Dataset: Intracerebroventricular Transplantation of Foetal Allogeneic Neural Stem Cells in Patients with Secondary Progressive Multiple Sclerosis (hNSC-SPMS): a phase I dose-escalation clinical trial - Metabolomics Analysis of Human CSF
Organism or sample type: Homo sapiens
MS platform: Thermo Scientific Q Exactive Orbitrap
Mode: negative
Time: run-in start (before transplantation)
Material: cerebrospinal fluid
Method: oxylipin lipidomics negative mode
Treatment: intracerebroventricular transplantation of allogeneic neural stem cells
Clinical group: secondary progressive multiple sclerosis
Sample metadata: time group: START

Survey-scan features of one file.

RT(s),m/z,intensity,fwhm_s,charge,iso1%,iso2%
139,341.0646,5.0e4,3,-,-,-
139,363.0237,4.3e4,3,-,-,-
139,576.1156,4.3e4,2,-,-,-
139,323.0542,4.1e4,3,-,-,-
139,303.1453,4.0e4,5,-,-,-
139,487.1826,3.9e4,2,-,-,-
139,243.0874,3.9e4,3,-,-,-
139,432.0092,2.9e4,3,-,-,-
139,395.9919,2.9e4,3,-,-,-
139,431.0110,2.5e4,3,-,-,-
139,236.9120,2.5e4,71,-,-,-
139,260.6554,2.5e4,2,-,-,-
139,556.0560,2.1e4,2,-,-,-
139,277.0934,1.9e4,3,-,-,-
139,301.0058,1.4e5,4,-,-,-
139,406.0209,8.1e4,3,-,-,-
139,361.0234,6.1e4,3,-,-,-
139,261.5390,4.6e4,3,-,-,-
139,405.1919,4.6e4,2,-,-,-
139,329.1759,3.0e4,2,-,-,-
139,282.9947,2.9e4,3,-,-,-
139,305.0883,2.8e4,5,-,-,-
139,329.0737,2.8e4,3,-,-,-
139,385.9633,2.4e4,2,-,-,-
139,365.0194,2.3e4,2,-,-,-
139,353.9926,2.2e4,2,-,-,-
139,178.9932,2.2e4,5,-,-,-
139,351.0684,2.1e4,2,-,-,-
139,210.9498,1.9e4,64,-,-,-
140,259.0827,4.3e4,6,-,-,-
140,353.0137,3.3e4,3,-,-,-
140,302.0052,2.9e4,3,-,-,-
140,260.6619,2.6e4,2,-,-,-
140,300.0255,1.0e5,3,-,-,-
140,301.0232,7.9e4,3,-,-,-
140,573.1091,3.3e4,96,-,-,-
140,292.9953,2.4e4,2,-,-,-
141,226.9970,3.5e4,71,-,-,-
141,500.0902,3.3e4,83,-,-,-
141,313.1660,2.2e4,36,-,-,-
141,178.9482,2.5e4,86,-,-,-
141,322.0504,2.1e4,2,-,-,-
142,118.9256,6.6e4,5,-,-,-
142,257.1395,5.8e4,20,-,-,-
142,227.1285,4.3e4,45,-,-,-
142,331.1916,2.6e4,2,-,-,-
142,407.2077,1.3e5,2,1,25,-
143,358.9935,2.3e4,4,-,-,-
143,169.0609,2.0e4,16,-,-,-
143,156.9982,3.1e4,94,-,-,-
144,411.1580,1.7e5,4,1,27,30
144,118.9255,6.4e4,3,-,-,-
144,428.0926,2.4e4,3,-,-,-
145,223.3754,9.2e4,3,-,-,-
145,148.9791,2.8e4,70,-,-,-
145,182.9206,2.0e4,56,-,-,-
145,222.6830,8.9e4,2,-,-,-
145,365.9036,5.8e4,3,-,-,-
145,215.0093,3.8e4,149,-,-,-
145,166.9234,3.5e4,95,-,-,-
145,329.9272,3.3e4,3,-,-,-
145,331.0709,3.0e4,2,-,-,-
145,391.0730,3.0e4,105,-,-,-
145,383.9823,2.7e4,2,-,-,-
145,283.1554,2.6e4,15,-,-,-
145,333.9333,2.4e4,3,-,-,-
145,377.0018,2.2e4,1,-,-,-
145,234.9110,2.2e4,71,-,-,-
145,501.0869,2.1e4,46,-,-,-
145,142.9951,2.1e4,77,-,-,-
145,174.8631,2.0e4,57,-,-,-
145,102.9322,1.9e4,3,-,-,-
145,226.0064,2.5e5,3,-,-,-
145,291.0159,2.0e5,2,-,-,-
145,242.0376,2.0e5,3,-,-,-
145,243.0356,1.6e5,3,-,-,-
145,343.9618,1.5e5,2,-,-,-
145,331.0089,1.1e5,3,-,-,-
145,357.0075,1.0e5,2,-,-,-
145,277.0156,1.0e5,3,-,-,-
145,385.9616,9.2e4,3,-,-,-
145,340.9637,8.8e4,2,-,-,-
145,287.0445,7.9e4,3,-,-,-
145,309.0139,7.5e4,3,-,-,-
145,485.9776,6.8e4,3,-,-,-
145,283.0860,5.4e4,2,-,-,-
145,447.0641,5.4e4,3,-,-,-
145,342.9642,4.8e4,2,-,-,-
145,279.0127,4.2e4,2,-,-,-
145,367.9006,3.9e4,3,-,-,-
145,411.9494,3.7e4,2,-,-,-
145,145.9297,3.6e4,8,-,-,-
145,292.0150,3.6e4,2,-,-,-
145,377.9294,3.5e4,3,-,-,-
145,255.1965,3.4e4,109,-,-,-
145,137.0233,2.9e4,87,-,-,-
145,756.0738,2.8e4,3,-,-,-
145,344.9600,2.8e4,3,-,-,-
145,534.0012,2.7e4,1,-,-,-
145,459.9990,2.6e4,2,-,-,-
145,330.9351,2.5e4,2,-,-,-
145,352.9862,2.5e4,1,-,-,-
145,269.0341,2.3e4,2,-,-,-
145,339.9558,2.1e4,2,-,-,-
145,129.9746,1.9e4,46,-,-,-
146,375.9327,8.0e4,3,-,-,-
146,222.6795,6.0e4,4,-,-,-
146,572.1121,2.8e4,86,-,-,-
146,216.9661,2.0e4,75,-,-,-
146,493.0694,1.9e4,76,-,-,-
146,167.0705,1.9e4,30,-,-,-
146,300.0255,1.5e5,3,-,-,-
146,301.0232,1.1e5,3,-,-,-
146,118.9256,6.7e4,5,-,-,-
146,435.0822,3.8e4,147,1,34,-
146,367.0138,3.1e4,2,-,-,-
146,286.9698,2.9e4,93,-,-,-
146,353.0136,2.9e4,2,-,-,-
146,292.9952,2.9e4,2,-,-,-
146,403.1975,2.2e4,6,-,-,-
146,270.2155,2.2e4,65,-,-,-
146,149.0597,2.2e4,29,-,-,-
147,270.0786,1.7e5,2,1,19,-
147,179.9355,2.1e4,58,-,-,-
148,180.9231,2.8e4,79,-,-,-
148,327.9742,2.7e4,3,-,-,-
148,187.9410,2.2e4,93,-,-,-
148,201.1127,1.8e5,7,1,10,-
148,185.1176,1.1e5,84,-,-,-
148,289.1659,3.2e4,4,-,-,-
148,127.0387,3.4e4,8,-,-,-
148,223.0944,3.1e4,5,-,-,-
149,301.0059,1.5e5,3,-,-,-
149,257.1757,2.9e4,127,-,-,-
149,302.0050,2.8e4,3,-,-,-
149,282.9948,2.6e4,9,-,-,-
149,224.0321,6.5e4,6,-,-,-
149,285.0897,3.6e4,2,-,-,-
149,303.0026,1.9e4,3,-,-,-
149,583.2563,2.2e4,2,-,-,-
150,159.1017,8.8e4,6,-,-,-
150,375.0247,2.9e4,5,-,-,-
150,228.1602,2.7e5,2,1,12,-
151,206.9722,3.0e4,71,-,-,-
151,232.9883,2.1e4,65,-,-,-
152,300.0255,1.1e5,4,-,-,-
152,367.0139,3.0e4,2,-,-,-
152,353.0137,2.4e4,2,-,-,-
152,178.9931,1.9e4,50,-,-,-
153,253.9550,3.5e4,64,-,-,-
154,303.9888,9.5e4,72,-,-,-
154,118.9256,6.5e4,5,-,-,-
154,237.0437,3.7e4,4,-,-,-
154,409.2232,1.9e4,2,-,-,-
155,127.0388,2.7e4,7,-,-,-
155,417.2130,4.1e4,6,-,-,-
155,359.1501,2.4e4,4,-,-,-
155,181.8967,2.0e4,39,-,-,-
156,411.2389,2.5e4,5,-,-,-
156,222.6793,2.2e4,2,-,-,-
156,287.1503,2.5e4,11,-,-,-
157,487.2549,5.5e4,3,-,-,-
157,223.3753,3.0e4,4,-,-,-
157,152.0343,1.9e4,17,-,-,-
158,180.9725,1.1e5,72,-,-,-
158,271.1553,5.8e4,8,-,-,-
159,287.0445,2.4e5,2,-,-,-
159,242.0377,2.1e5,2,1,12,-
159,211.0458,1.8e5,2,-,-,-
159,243.0356,1.4e5,2,-,-,-
159,168.9985,8.8e4,2,-,-,-
159,151.9875,5.6e4,3,-,-,-
159,193.0899,5.2e4,2,-,-,-
159,152.9846,3.4e4,2,-,-,-
159,343.9618,3.3e4,2,-,-,-
159,288.0437,3.1e4,2,-,-,-
159,277.0157,2.9e4,2,-,-,-
159,152.9671,2.8e4,2,-,-,-
159,385.9614,2.5e4,2,-,-,-
159,213.0252,2.3e4,2,-,-,-
159,289.0412,2.0e4,2,-,-,-
159,340.9637,2.0e4,2,-,-,-
159,342.9640,2.0e4,2,-,-,-
160,297.1473,6.5e4,3,-,-,-
160,127.0382,2.5e4,3,-,-,-
160,285.1708,2.1e4,20,-,-,-
160,118.9256,6.2e4,8,-,-,-
162,239.4449,2.2e4,2,-,-,-
162,215.1285,1.3e5,9,1,13,-
162,152.9775,5.3e4,72,-,-,-
162,355.1762,2.2e4,3,-,-,-
162,117.0589,2.1e4,2,-,-,-
163,127.0385,2.7e4,3,-,-,-
163,339.1814,6.9e4,2,-,-,-
163,179.0706,2.4e4,52,-,-,-
164,178.9769,9.1e4,72,-,-,-
164,249.9780,1.7e5,70,1,9,-
165,118.9256,5.8e4,4,-,-,-
165,240.0634,4.9e4,6,-,-,-
165,303.1814,3.2e4,2,-,-,-
165,237.1106,2.2e4,8,-,-,-
165,339.9195,1.9e4,66,-,-,-
165,316.0751,2.9e4,145,-,-,-
166,431.2287,1.3e5,3,1,25,-
166,245.0831,4.0e4,2,-,-,-
166,453.2108,2.2e4,6,-,-,-
166,208.0612,2.3e4,8,-,-,-
167,127.0386,2.6e4,5,-,-,-
167,221.9828,2.3e4,65,-,-,-
167,118.9255,5.7e4,3,-,-,-
168,166.0497,2.5e4,17,-,-,-
168,264.1582,6.8e4,2,-,-,-
168,300.1349,4.1e4,2,-,-,-
168,225.1493,3.0e4,4,-,-,-
168,354.1900,2.0e4,2,-,-,-
169,310.1638,1.6e5,3,1,17,-
169,237.0438,3.8e4,3,-,-,-
169,223.3752,2.2e4,5,-,-,-
169,226.9866,8.8e4,3,-,-,-
170,158.8922,4.2e4,148,-,-,-
170,127.0387,3.0e4,3,-,-,-
171,116.9198,4.7e4,82,-,-,-
171,201.1490,2.9e4,26,-,-,-
171,355.0107,2.1e4,2,-,-,-
171,300.0255,1.4e5,3,-,-,-
171,301.0233,9.7e4,3,-,-,-
171,345.0321,4.9e4,3,-,-,-
171,367.0138,4.0e4,3,-,-,-
171,353.0137,3.3e4,2,-,-,-
172,118.9256,5.8e4,4,-,-,-
174,251.0960,4.3e4,6,-,-,-
175,118.9255,5.9e4,4,-,-,-
177,222.0847,2.3e4,8,-,-,-
178,199.1333,7.8e4,92,-,-,-
179,304.0397,3.8e4,4,-,-,-
179,127.0385,2.4e4,7,-,-,-
179,161.8932,4.3e4,149,-,-,-
179,173.1174,8.9e4,31,1,14,-
180,273.1709,6.3e4,12,-,-,-
180,240.0639,3.8e4,4,-,-,-
181,377.0039,2.3e4,3,-,-,-
181,304.9644,2.0e4,2,-,-,-
181,221.0816,2.0e5,9,-,-,-
181,118.9256,5.6e4,3,-,-,-
182,302.0048,7.6e4,3,-,-,-
182,282.9950,6.1e4,4,-,-,-
182,303.0026,5.8e4,3,-,-,-
182,347.0112,4.9e4,2,-,-,-
182,289.0694,3.8e4,9,-,-,-
182,215.0534,3.2e4,25,-,-,-
182,281.1369,4.8e4,7,-,-,-
183,299.1864,3.5e4,7,-,-,-
183,130.9825,4.3e4,145,-,-,-
183,211.1334,2.7e4,31,-,-,-
184,127.0386,2.5e4,6,-,-,-
184,118.9256,6.0e4,12,-,-,-
184,317.1970,5.0e4,2,-,-,-
184,251.1266,2.4e4,6,-,-,-
185,375.0246,2.4e5,4,1,26,16
185,229.1442,1.3e5,5,-,-,-
185,357.0140,1.2e5,4,1,21,16
185,173.0297,2.2e4,66,-,-,-
185,127.0382,2.4e4,6,-,-,-
186,295.1552,2.8e4,3,-,-,-
186,315.0580,2.5e5,3,-,-,-
186,351.0345,9.5e4,3,1,19,41
186,291.0160,8.8e4,3,-,-,-
186,403.9459,7.0e4,3,1,27,43
186,300.0432,5.6e4,3,-,-,-
186,413.9746,5.5e4,2,-,-,-
186,316.0568,4.7e4,3,-,-,-
186,385.0213,4.2e4,2,-,-,-
186,317.0543,3.7e4,2,-,-,-
186,365.0346,3.0e4,2,-,-,-
186,359.0219,3.0e4,2,-,-,-
186,371.9754,2.1e4,2,-,-,-
187,439.1528,3.8e4,8,-,-,-
187,239.0922,1.5e5,2,-,-,-
187,195.1020,3.8e4,3,-,-,-
187,261.0745,2.6e4,2,-,-,-
188,249.1131,4.9e4,5,-,-,-
188,359.2553,1.0e5,3,1,18,-
188,288.9365,2.0e4,62,-,-,-
189,221.1180,1.3e5,6,-,-,-
189,256.1918,2.5e4,2,-,-,-
190,289.1058,4.1e4,6,-,-,-
190,222.6794,2.3e4,6,-,-,-
190,239.4448,1.9e4,10,-,-,-
191,259.1188,2.6e4,5,-,-,-
191,333.1019,2.0e4,6,-,-,-
192,223.1336,2.4e5,2,1,14,-
193,315.1813,8.8e4,3,1,19,-
193,337.1637,2.1e4,3,-,-,-
193,215.1648,6.0e4,11,1,17,-
193,321.1321,2.7e4,3,-,-,-
193,279.1276,2.0e4,2,-,-,-
194,209.1542,1.5e5,3,1,15,-
194,253.1445,7.2e4,3,1,17,-
194,209.0666,5.1e4,75,-,-,-
195,271.1915,2.9e4,7,-,-,-
195,160.8918,7.0e4,150,-,-,-
195,159.8929,7.1e4,148,-,-,-
196,300.0256,6.7e4,6,-,-,-
196,427.0322,3.2e4,4,-,-,-
196,193.0863,1.1e5,3,-,-,-
196,255.0545,5.1e4,2,-,-,-
196,659.1564,2.1e4,82,-,-,-
197,403.9458,1.4e5,3,1,23,40
197,413.9747,1.1e5,2,1,19,-
197,371.9751,1.1e5,2,-,-,-
197,359.0216,6.6e4,2,-,-,-
197,399.0100,5.9e4,2,-,-,-
197,684.0355,5.4e4,2,1,62,-
197,301.0234,4.9e4,7,-,-,-
197,239.9029,3.6e4,71,-,-,-
197,267.0723,3.0e4,100,-,-,-
197,405.0271,2.8e4,2,-,-,-
197,373.9720,2.7e4,2,-,-,-
197,330.2367,2.5e4,2,-,-,-
197,300.0426,3.1e5,2,1,11,-
197,100.9322,2.8e5,77,-,-,-
197,407.0686,2.7e5,2,1,24,10
197,316.0570,2.3e5,2,-,-,-
197,686.0119,1.2e5,2,1,50,23
197,301.0054,1.1e5,2,-,-,-
197,434.9911,1.1e5,2,1,35,-
197,301.0405,1.1e5,2,-,-,-
197,370.9773,9.8e4,2,-,-,-
197,321.0301,8.4e4,2,-,-,-
197,292.0156,7.8e4,2,-,-,-
197,154.9462,7.4e4,2,-,-,-
197,454.9813,7.4e4,2,-,-,-
197,421.0844,7.1e4,2,-,-,-
197,293.0127,6.0e4,2,-,-,-
197,507.0306,5.3e4,1,-,-,-
197,400.9891,4.9e4,2,-,-,-
197,245.9964,4.9e4,3,-,-,-
197,228.9833,4.9e4,2,-,-,-
197,461.9596,4.8e4,2,-,-,-
197,383.0326,4.7e4,2,-,-,-
197,296.5116,4.7e4,3,-,-,-
197,397.0032,4.4e4,2,-,-,-
197,731.1774,4.3e4,148,-,-,-
197,368.9771,4.3e4,2,-,-,-
197,282.9949,4.2e4,2,-,-,-
197,436.9704,4.1e4,1,-,-,-
197,561.9754,3.9e4,2,-,-,-
197,405.0892,3.8e4,2,-,-,-
197,453.0121,3.5e4,2,-,-,-
197,405.0531,3.2e4,2,-,-,-
197,416.9618,3.2e4,2,-,-,-
197,559.9962,3.1e4,2,-,-,-
197,280.9880,3.1e4,3,-,-,-
197,438.9646,3.1e4,1,-,-,-
197,463.9566,3.1e4,2,-,-,-
197,359.0844,3.0e4,5,-,-,-
197,409.9315,2.9e4,2,-,-,-
197,367.0335,2.6e4,3,-,-,-
197,355.0289,2.6e4,2,-,-,-
197,415.0137,2.6e4,2,-,-,-
197,486.9495,2.6e4,2,-,-,-
197,204.9399,2.5e4,65,-,-,-
197,439.9632,2.2e4,2,-,-,-
197,168.0657,2.2e4,56,-,-,-
197,385.0236,2.4e5,2,1,23,13
197,320.0326,2.0e5,3,-,-,-
197,287.0445,1.5e5,2,-,-,-
197,375.0245,1.5e5,3,1,29,17
197,357.0152,1.3e5,3,1,24,-
197,272.9924,1.1e5,2,-,-,-
197,208.9752,9.8e4,2,-,-,-
197,419.9604,9.7e4,3,-,-,-
197,227.9858,8.8e4,2,-,-,-
197,418.9621,8.5e4,3,-,-,-
197,527.0206,6.5e4,1,1,54,-
197,420.9582,5.7e4,3,-,-,-
197,364.9311,4.5e4,1,-,-,-
197,431.0308,4.2e4,3,-,-,-
197,246.9941,4.1e4,2,-,-,-
197,215.0043,3.8e4,3,-,-,-
197,385.0116,3.7e4,2,-,-,-
197,468.9766,3.7e4,2,-,-,-
197,487.9477,3.4e4,2,-,-,-
197,393.0529,3.0e4,2,-,-,-
197,446.9947,2.9e4,2,-,-,-
197,744.1405,2.4e4,92,-,-,-
197,160.9726,2.2e4,11,-,-,-
197,343.0522,2.1e4,3,-,-,-
198,227.1649,1.0e5,7,-,-,-
198,316.4452,2.1e4,3,-,-,-
198,194.0486,2.0e4,82,-,-,-
198,317.6259,3.6e4,3,-,-,-
198,283.2644,2.5e4,90,-,-,-
198,283.1917,2.2e4,16,-,-,-
198,261.1348,2.0e4,22,-,-,-
198,223.3752,3.8e4,3,-,-,-
198,127.0386,2.5e4,9,-,-,-
199,222.6793,2.7e4,3,-,-,-
200,177.0913,3.2e4,4,-,-,-
200,243.1600,7.4e4,5,-,-,-
